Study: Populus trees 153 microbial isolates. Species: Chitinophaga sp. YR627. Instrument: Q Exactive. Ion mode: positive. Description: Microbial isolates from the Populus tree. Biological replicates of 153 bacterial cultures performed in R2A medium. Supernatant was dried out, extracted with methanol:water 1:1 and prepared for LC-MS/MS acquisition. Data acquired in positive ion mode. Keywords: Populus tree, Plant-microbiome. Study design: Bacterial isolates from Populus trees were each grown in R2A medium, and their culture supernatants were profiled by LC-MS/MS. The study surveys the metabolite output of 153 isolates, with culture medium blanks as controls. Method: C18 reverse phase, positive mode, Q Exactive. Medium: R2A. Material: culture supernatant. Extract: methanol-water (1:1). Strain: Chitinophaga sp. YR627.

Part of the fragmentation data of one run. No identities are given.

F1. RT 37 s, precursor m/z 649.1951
{"productMz": [405.0822, 471.1855, 472.1886, 587.1931, 588.1948], "ab": [4, 100, 13, 28, 5]}

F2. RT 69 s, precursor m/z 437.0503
{"productMz": [131.9743, 147.9514, 149.9849, 169.9901, 172.0057, 188.0004, 201.9984, 220.0092, 221.0130, 233.9884, 245.0584, 287.0509, 349.0705, 350.0727, 373.1046], "ab": [13, 4, 4, 11, 3, 13, 21, 87, 6, 24, 5, 3, 100, 12, 4]}

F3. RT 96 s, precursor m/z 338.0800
{"productMz": [114.0550, 116.0166, 120.0809, 134.0271, 160.0428, 162.0221, 166.0864, 176.0377, 178.0534, 180.0769, 192.1019, 225.0485, 250.0710, 251.0523, 253.0636, 259.0714, 260.0750, 269.0584, 271.0742, 275.1024, 278.1024, 287.0692, 293.0630, 293.1488, 297.0536, 298.0565, 315.0640, 316.0672], "ab": [5, 5, 11, 18, 17, 67, 6, 16, 15, 12, 5, 5, 6, 9, 37, 20, 5, 15, 55, 11, 7, 12, 11, 5, 80, 5, 100, 8]}

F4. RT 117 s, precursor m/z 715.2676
{"productMz": [150.0916, 204.1023, 287.1393, 288.1428, 301.1181, 305.1499, 319.1291, 331.1299, 337.1401, 349.1397, 365.1349, 453.1511, 519.2456, 537.2552, 653.2689], "ab": [10, 7, 100, 9, 3, 7, 6, 4, 4, 9, 12, 6, 21, 6, 5]}

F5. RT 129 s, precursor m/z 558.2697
{"productMz": [129.1023, 230.0702, 248.0808, 252.1348, 254.1501, 260.1972, 272.0805, 286.2132, 290.0907, 297.1484, 315.1594, 385.1649, 386.1688, 400.2556, 403.1756, 404.1788], "ab": [5, 16, 20, 4, 5, 3, 3, 3, 5, 10, 7, 100, 11, 4, 37, 3]}

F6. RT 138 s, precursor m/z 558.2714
{"productMz": [129.1023, 230.0703, 248.0807, 290.0909, 297.1483, 315.1594, 343.1551, 385.1649, 386.1684, 398.2287, 403.1756, 404.1791, 514.3346], "ab": [4, 12, 19, 4, 7, 5, 3, 100, 13, 3, 36, 5, 5]}

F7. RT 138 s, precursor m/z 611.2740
{"productMz": [110.0713, 136.0757, 183.1123, 201.1234, 213.1231, 215.1027, 217.0634, 241.0634, 242.0717, 243.0787, 246.0425, 259.0739, 261.0898, 262.0922, 288.0539, 310.1341, 311.1421, 313.1210, 313.1575, 329.1528, 342.1112, 355.1322, 357.1474, 359.1265, 383.1265, 394.1784, 401.1372, 402.1395], "ab": [5, 6, 5, 5, 6, 10, 5, 10, 5, 26, 14, 14, 91, 5, 5, 16, 15, 26, 41, 15, 9, 16, 18, 39, 29, 8, 100, 11]}

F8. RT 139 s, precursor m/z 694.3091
{"productMz": [136.0758, 235.1443, 236.1477, 251.1028, 263.1393, 264.1430, 269.1137, 299.1393, 300.1432, 313.1877, 327.1342, 328.1370, 381.1815, 414.1667, 426.2025], "ab": [88, 69, 4, 8, 100, 9, 14, 66, 6, 5, 30, 4, 14, 9, 18]}

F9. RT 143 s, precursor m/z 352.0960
{"productMz": [120.0808, 130.0500, 136.0757, 147.0764, 147.0919, 175.0867, 189.1022, 208.0969, 209.1649, 217.0972, 219.0767, 263.0817, 267.0792, 281.0585, 283.0742, 285.0899, 286.0927, 291.1340, 301.0850, 305.1123, 306.1818, 308.1057, 309.1447, 311.0690, 312.0716, 329.0796, 330.0831, 335.1240], "ab": [5, 4, 4, 5, 4, 38, 5, 6, 10, 4, 5, 4, 33, 6, 13, 55, 5, 27, 9, 4, 4, 4, 41, 68, 5, 100, 11, 13]}

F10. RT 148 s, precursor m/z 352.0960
{"productMz": [116.0707, 120.0808, 142.9386, 166.0864, 193.1336, 210.0763, 267.0792, 268.0830, 281.0588, 283.0743, 285.0899, 286.0930, 301.0849, 307.1291, 308.1060, 309.1445, 311.0690, 312.0724, 324.0864, 329.0797, 330.0830, 352.0973], "ab": [4, 4, 4, 22, 3, 77, 58, 4, 8, 16, 58, 5, 9, 4, 6, 13, 100, 7, 4, 98, 7, 8]}

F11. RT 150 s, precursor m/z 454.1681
{"productMz": [118.0322, 147.0587, 149.0745, 176.0378, 181.0465, 219.0623, 253.0677, 295.0782, 324.1049, 325.1080, 436.1574, 437.1613], "ab": [6, 38, 6, 12, 11, 4, 7, 3, 100, 8, 33, 4]}

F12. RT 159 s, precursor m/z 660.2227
{"productMz": [220.0647, 238.0752, 245.1286, 264.0546, 282.0651, 365.1177, 409.1437, 411.1231, 453.1337, 454.1370], "ab": [32, 5, 7, 11, 12, 22, 6, 13, 100, 13]}
